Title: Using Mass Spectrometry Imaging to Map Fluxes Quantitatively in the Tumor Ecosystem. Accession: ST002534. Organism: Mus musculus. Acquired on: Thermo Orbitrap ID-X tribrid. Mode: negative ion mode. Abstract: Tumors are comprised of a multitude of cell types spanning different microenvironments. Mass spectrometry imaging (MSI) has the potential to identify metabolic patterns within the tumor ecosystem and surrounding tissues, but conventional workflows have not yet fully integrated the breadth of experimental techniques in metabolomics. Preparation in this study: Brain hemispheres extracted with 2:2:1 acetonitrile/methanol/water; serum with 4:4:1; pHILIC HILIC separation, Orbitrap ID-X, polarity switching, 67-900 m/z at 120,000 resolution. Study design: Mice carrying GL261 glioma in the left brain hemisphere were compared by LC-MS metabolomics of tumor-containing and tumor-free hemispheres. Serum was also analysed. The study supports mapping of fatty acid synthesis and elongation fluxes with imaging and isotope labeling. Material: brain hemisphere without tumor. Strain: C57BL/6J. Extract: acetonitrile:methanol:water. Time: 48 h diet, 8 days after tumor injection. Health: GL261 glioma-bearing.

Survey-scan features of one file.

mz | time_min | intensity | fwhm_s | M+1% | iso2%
200.953 | 14.05 | 1.8e3 | 24 | - | -
234.936 | 14.08 | 3.6e4 | 125 | - | -
87.009 | 14.08 | 5.5e3 | 20 | - | -
98.025 | 14.08 | 4.3e3 | 12 | - | -
155.002 | 14.08 | 1.9e3 | 36 | - | -
236.920 | 14.08 | 1.8e3 | 22 | - | -
120.972 | 14.08 | 1.7e3 | 28 | - | -
157.123 | 14.12 | 5.0e3 | 20 | - | -
91.040 | 14.12 | 3.9e3 | 14 | - | -
121.041 | 14.12 | 3.6e3 | 20 | - | -
96.960 | 14.12 | 2.0e3 | 18 | - | -
97.041 | 14.12 | 1.9e3 | 12 | - | -
88.040 | 14.15 | 6.7e3 | 56 | - | -
75.962 | 14.15 | 4.1e3 | 67 | - | -
216.922 | 14.15 | 3.5e3 | 34 | - | -
74.994 | 14.15 | 1.9e3 | 22 | - | -
98.025 | 14.18 | 4.5e3 | 8 | - | -
80.965 | 14.18 | 3.3e3 | 62 | - | -
178.051 | 14.18 | 3.3e3 | 8 | - | -
549.850 | 14.18 | 2.3e3 | 18 | - | -
76.970 | 14.21 | 3.4e4 | 32 | - | -
92.034 | 14.21 | 3.4e4 | 14 | - | -
134.047 | 14.21 | 5.2e3 | 62 | - | -
99.020 | 14.21 | 3.8e3 | 16 | - | -
157.949 | 14.21 | 3.8e3 | 48 | - | -
74.025 | 14.21 | 2.3e3 | 24 | - | -
160.949 | 14.25 | 4.6e3 | 30 | - | -
154.960 | 14.25 | 3.0e3 | 18 | - | -
124.040 | 14.25 | 2.7e3 | 46 | - | -
135.045 | 14.25 | 2.6e3 | 56 | - | -
256.947 | 14.25 | 2.1e3 | 69 | - | -
94.001 | 14.25 | 2.0e3 | 24 | - | -
129.019 | 14.25 | 1.9e3 | 65 | - | -
116.964 | 14.25 | 1.9e3 | 55 | - | -
92.034 | 14.28 | 5.4e3 | 8 | - | -
121.041 | 14.28 | 3.7e3 | 16 | - | -
120.972 | 14.28 | 2.4e3 | 12 | - | -
111.020 | 14.28 | 2.0e3 | 18 | - | -
77.970 | 14.28 | 2.0e3 | 14 | - | -
94.993 | 14.31 | 3.1e4 | 16 | - | -
572.824 | 14.31 | 2.7e3 | 110 | - | -
74.025 | 14.31 | 2.5e3 | 12 | - | -
127.015 | 14.31 | 1.9e3 | 16 | - | -
97.041 | 14.31 | 1.8e3 | 14 | - | -
176.961 | 14.35 | 6.1e3 | 10 | - | -
91.040 | 14.35 | 3.3e3 | 8 | - | -
179.056 | 14.35 | 2.0e3 | 14 | - | -
175.960 | 14.41 | 5.8e3 | 73 | - | -
157.123 | 14.41 | 4.5e3 | 18 | - | -
98.025 | 14.41 | 4.3e3 | 12 | - | -
96.970 | 14.41 | 2.8e3 | 32 | - | -
172.958 | 14.41 | 2.1e3 | 14 | - | -
594.807 | 14.41 | 2.0e3 | 118 | - | -
115.040 | 14.41 | 1.9e3 | 36 | - | -
133.014 | 14.45 | 6.1e3 | 29 | - | -
118.009 | 14.45 | 2.9e3 | 36 | - | -
100.040 | 14.45 | 2.1e3 | 20 | - | -
154.960 | 14.48 | 3.4e3 | 31 | - | -
194.906 | 14.51 | 5.2e3 | 12 | - | -
75.962 | 14.51 | 3.9e3 | 16 | - | -
83.025 | 14.54 | 7.0e3 | 14 | - | -
592.830 | 14.54 | 2.8e3 | 120 | - | -
87.045 | 14.54 | 2.3e3 | 38 | - | -
172.970 | 14.54 | 2.0e3 | 53 | - | -
196.936 | 14.58 | 6.2e3 | 8 | - | -
103.038 | 14.58 | 6.2e3 | 16 | - | -
98.025 | 14.58 | 4.2e3 | 10 | - | -
245.879 | 14.58 | 3.2e3 | 12 | - | -
216.922 | 14.58 | 2.8e3 | 26 | - | -
172.958 | 14.58 | 2.0e3 | 8 | - | -
173.496 | 14.61 | 5.0e3 | 33 | - | -
75.009 | 14.61 | 3.9e3 | 10 | - | -
91.020 | 14.61 | 2.4e3 | 10 | - | -
115.040 | 14.61 | 2.2e3 | 20 | - | -
93.009 | 14.61 | 2.1e3 | 18 | - | -
88.988 | 14.61 | 2.1e3 | 10 | - | -
76.970 | 14.64 | 3.3e4 | 14 | - | -
176.961 | 14.64 | 6.7e3 | 18 | - | -
87.009 | 14.64 | 5.9e3 | 26 | - | -
157.123 | 14.64 | 5.5e3 | 29 | - | -
91.040 | 14.64 | 4.9e3 | 26 | - | -
124.040 | 14.64 | 3.2e3 | 18 | - | -
127.897 | 14.64 | 1.9e3 | 12 | - | -
92.034 | 14.68 | 3.4e4 | 24 | - | -
92.022 | 14.68 | 9.6e3 | 64 | - | -
144.975 | 14.68 | 6.2e3 | 10 | - | -
91.031 | 14.68 | 5.4e3 | 24 | - | -
121.041 | 14.68 | 4.6e3 | 37 | - | -
178.051 | 14.68 | 4.4e3 | 77 | - | -
135.045 | 14.68 | 2.5e3 | 14 | - | -
95.980 | 14.71 | 7.6e3 | 73 | - | -
194.906 | 14.71 | 7.1e3 | 8 | - | -
85.030 | 14.71 | 4.3e3 | 29 | - | -
148.040 | 14.71 | 3.4e3 | 90 | - | -
102.056 | 14.71 | 3.4e3 | 45 | - | -
160.949 | 14.71 | 2.9e3 | 47 | - | -
418.843 | 14.71 | 2.9e3 | 71 | - | -
74.025 | 14.71 | 2.4e3 | 18 | - | -
200.953 | 14.71 | 2.1e3 | 49 | - | -
86.025 | 14.71 | 1.8e3 | 12 | - | -
109.041 | 14.71 | 1.8e3 | 33 | - | -
91.021 | 14.74 | 3.6e4 | 8 | 14 | 19
93.000 | 14.74 | 7.4e3 | 10 | - | -
83.025 | 14.74 | 6.9e3 | 39 | - | -
234.920 | 14.74 | 6.0e3 | 51 | - | -
166.957 | 14.74 | 2.5e3 | 14 | - | -
142.051 | 14.74 | 2.0e3 | 14 | - | -
116.072 | 14.74 | 1.9e3 | 61 | - | -
166.054 | 14.77 | 9.0e3 | 53 | - | -
88.040 | 14.77 | 7.5e3 | 20 | - | -
176.961 | 14.77 | 6.6e3 | 12 | - | -
98.025 | 14.77 | 4.8e3 | 16 | - | -
107.934 | 14.77 | 4.5e3 | 18 | - | -
80.965 | 14.77 | 2.8e3 | 30 | - | -
96.009 | 14.77 | 2.6e3 | 39 | - | -
82.030 | 14.77 | 2.5e3 | 39 | - | -
162.982 | 14.77 | 2.1e3 | 12 | - | -
100.040 | 14.77 | 1.9e3 | 39 | - | -
117.929 | 14.81 | 4.0e3 | 10 | - | -
75.009 | 14.81 | 3.8e3 | 12 | - | -
195.906 | 14.81 | 3.6e3 | 10 | - | -
172.958 | 14.81 | 3.2e3 | 28 | - | -
245.879 | 14.81 | 3.1e3 | 8 | - | -
87.045 | 14.81 | 2.1e3 | 16 | - | -
114.936 | 14.84 | 2.7e3 | 16 | - | -
216.922 | 14.87 | 3.1e3 | 26 | - | -
130.087 | 14.87 | 2.9e3 | 12 | - | -
93.009 | 14.90 | 2.7e3 | 43 | - | -
74.025 | 14.90 | 2.7e3 | 34 | - | -
166.054 | 14.94 | 7.9e3 | 67 | - | -
87.009 | 14.94 | 6.1e3 | 31 | - | -
85.030 | 14.94 | 4.7e3 | 12 | - | -
99.020 | 14.94 | 3.9e3 | 39 | - | -
179.056 | 14.94 | 2.3e3 | 26 | - | -
87.045 | 14.94 | 2.0e3 | 35 | - | -
107.934 | 14.97 | 7.2e3 | 12 | - | -
90.971 | 14.97 | 6.2e3 | 73 | - | -
125.900 | 14.97 | 5.7e3 | 31 | - | -
121.029 | 14.97 | 3.3e3 | 77 | - | -
135.045 | 14.97 | 2.4e3 | 20 | - | -
129.056 | 14.97 | 2.1e3 | 71 | - | -
170.997 | 14.97 | 2.0e3 | 57 | - | -
374.866 | 14.97 | 1.8e3 | 73 | - | -
87.003 | 14.97 | 1.7e3 | 26 | - | -
133.014 | 15.00 | 6.7e3 | 12 | - | -
144.975 | 15.00 | 6.7e3 | 20 | - | -
134.047 | 15.00 | 4.9e3 | 37 | - | -
158.950 | 15.00 | 4.6e3 | 53 | - | -
372.890 | 15.00 | 3.9e3 | 118 | - | -
91.040 | 15.00 | 3.9e3 | 14 | - | -
138.935 | 15.00 | 3.7e3 | 63 | - | -
154.960 | 15.00 | 2.9e3 | 20 | - | -
127.897 | 15.00 | 2.3e3 | 32 | - | -
74.991 | 15.00 | 2.3e3 | 67 | - | -
560.841 | 15.04 | 2.1e3 | 39 | - | -
115.040 | 15.04 | 2.1e3 | 22 | - | -
176.961 | 15.07 | 6.7e3 | 28 | - | -
98.025 | 15.07 | 5.4e3 | 20 | - | -
350.914 | 15.07 | 5.2e3 | 22 | - | -
350.911 | 15.07 | 2.5e3 | 30 | - | -
116.959 | 15.07 | 2.3e3 | 20 | - | -
571.832 | 15.07 | 1.7e3 | 10 | - | -
274.882 | 15.10 | 9.8e3 | 102 | - | -
570.848 | 15.10 | 6.5e3 | 118 | - | -
144.975 | 15.10 | 6.2e3 | 33 | - | -
88.040 | 15.10 | 5.9e3 | 8 | - | -
91.031 | 15.10 | 5.6e3 | 16 | - | -
294.890 | 15.10 | 5.0e3 | 118 | - | -
107.934 | 15.13 | 6.5e3 | 12 | - | -
109.041 | 15.13 | 1.9e3 | 26 | - | -
372.868 | 15.13 | 1.8e3 | 10 | - | -
94.993 | 15.17 | 2.3e4 | 10 | - | -
195.906 | 15.17 | 5.2e3 | 8 | - | -
92.025 | 15.17 | 4.5e3 | 35 | - | -
272.883 | 15.17 | 4.4e3 | 8 | - | -
172.958 | 15.17 | 3.4e3 | 18 | - | -
154.947 | 15.17 | 3.0e3 | 37 | - | -
114.934 | 15.17 | 2.9e3 | 10 | - | -
96.009 | 15.17 | 2.6e3 | 26 | - | -
94.001 | 15.17 | 2.2e3 | 61 | - | -
87.003 | 15.17 | 2.1e3 | 12 | - | -
97.041 | 15.17 | 2.0e3 | 26 | - | -
162.982 | 15.17 | 2.0e3 | 24 | - | -
92.034 | 15.20 | 3.3e4 | 16 | - | -
124.040 | 15.20 | 3.2e3 | 75 | - | -
105.044 | 15.20 | 1.9e3 | 53 | - | -
74.994 | 15.20 | 1.7e3 | 24 | - | -
133.014 | 15.23 | 7.2e3 | 32 | - | -
396.861 | 15.23 | 5.1e3 | 120 | - | -
235.923 | 15.23 | 3.6e3 | 71 | - | -
114.936 | 15.23 | 2.9e3 | 49 | - | -
113.036 | 15.23 | 2.0e3 | 37 | - | -
127.015 | 15.23 | 1.8e3 | 49 | - | -
724.830 | 15.23 | 1.8e3 | 59 | - | -
87.009 | 15.27 | 6.5e3 | 22 | - | -
88.040 | 15.27 | 5.8e3 | 12 | - | -
107.934 | 15.30 | 6.3e3 | 18 | - | -
118.009 | 15.30 | 2.2e3 | 12 | - | -
157.123 | 15.33 | 5.2e3 | 26 | - | -
87.003 | 15.33 | 2.8e3 | 10 | - | -
120.972 | 15.33 | 2.7e3 | 16 | - | -
154.960 | 15.33 | 2.6e3 | 14 | - | -
116.035 | 15.33 | 2.1e3 | 59 | - | -
351.924 | 15.33 | 2.0e3 | 63 | - | -
102.056 | 15.36 | 2.7e3 | 39 | - | -
117.019 | 15.36 | 2.2e3 | 29 | - | -
175.960 | 15.40 | 5.4e3 | 22 | - | -
82.030 | 15.40 | 2.1e3 | 28 | - | -
88.040 | 15.43 | 7.1e3 | 18 | - | -
95.980 | 15.43 | 6.8e3 | 14 | - | -
74.025 | 15.43 | 2.2e3 | 18 | - | -
90.971 | 15.50 | 6.0e3 | 18 | - | -
94.993 | 15.53 | 2.6e4 | 20 | - | -
392.877 | 15.53 | 1.2e4 | 116 | - | -
173.496 | 15.53 | 5.1e3 | 28 | - | -
134.047 | 15.53 | 4.5e3 | 18 | - | -
92.025 | 15.53 | 4.3e3 | 10 | - | -
88.988 | 15.53 | 3.9e3 | 55 | - | -
96.970 | 15.53 | 3.7e3 | 67 | - | -
87.003 | 15.53 | 3.1e3 | 24 | - | -
142.051 | 15.53 | 2.6e3 | 49 | - | -
127.897 | 15.53 | 2.5e3 | 18 | - | -
160.949 | 15.53 | 2.2e3 | 14 | - | -
196.867 | 15.53 | 2.0e3 | 65 | - | -
92.034 | 15.56 | 3.4e4 | 14 | - | -
374.879 | 15.56 | 1.3e4 | 118 | - | -
548.867 | 15.56 | 1.3e4 | 116 | - | -
526.885 | 15.56 | 1.2e4 | 116 | - | -
93.019 | 15.56 | 6.3e3 | 26 | - | -
121.029 | 15.56 | 3.2e3 | 18 | - | -
179.056 | 15.56 | 2.2e3 | 33 | - | -
154.947 | 15.56 | 2.0e3 | 18 | - | -
216.934 | 15.56 | 1.7e3 | 110 | - | -
572.811 | 15.59 | 3.8e3 | 77 | - | -
116.959 | 15.59 | 2.4e3 | 25 | - | -
129.056 | 15.59 | 1.9e3 | 33 | - | -
76.969 | 15.63 | 5.1e3 | 16 | - | -
350.914 | 15.63 | 4.3e3 | 12 | - | -
746.812 | 15.63 | 2.1e3 | 22 | - | -
216.922 | 15.63 | 2.0e3 | 18 | - | -
352.925 | 15.63 | 2.0e3 | 87 | - | -
92.034 | 15.66 | 3.4e4 | 8 | - | -
550.844 | 15.66 | 2.9e3 | 118 | - | -
94.030 | 15.66 | 1.9e3 | 16 | - | -
100.040 | 15.66 | 1.7e3 | 10 | - | -
91.021 | 15.69 | 1.9e4 | 8 | - | -
96.960 | 15.69 | 4.5e3 | 83 | - | -
138.935 | 15.72 | 3.6e3 | 14 | - | -
94.993 | 15.76 | 2.7e4 | 18 | - | -
133.014 | 15.76 | 7.4e3 | 14 | - | -
88.040 | 15.76 | 5.4e3 | 8 | - | -
125.899 | 15.76 | 4.5e3 | 37 | - | -
158.950 | 15.76 | 3.5e3 | 14 | - | -
135.045 | 15.76 | 2.5e3 | 37 | - | -
179.056 | 15.76 | 2.3e3 | 8 | - | -
85.030 | 15.79 | 4.6e3 | 33 | - | -
88.988 | 15.79 | 3.7e3 | 18 | - | -
76.970 | 15.82 | 3.2e4 | 14 | - | -
123.902 | 15.82 | 1.9e4 | 83 | - | -
116.928 | 15.82 | 7.6e3 | 10 | - | -
107.934 | 15.82 | 6.8e3 | 20 | - | -
87.009 | 15.82 | 5.9e3 | 20 | - | -
98.025 | 15.82 | 5.0e3 | 8 | - | -
194.869 | 15.82 | 2.0e3 | 65 | - | -
115.040 | 15.82 | 1.7e3 | 14 | - | -
83.025 | 15.85 | 6.6e3 | 14 | - | -
102.056 | 15.85 | 2.4e3 | 14 | - | -
172.958 | 15.89 | 4.0e3 | 22 | - | -
154.947 | 15.95 | 5.6e3 | 12 | - | -
75.962 | 15.95 | 4.2e3 | 22 | - | -
117.929 | 15.95 | 2.4e3 | 10 | - | -
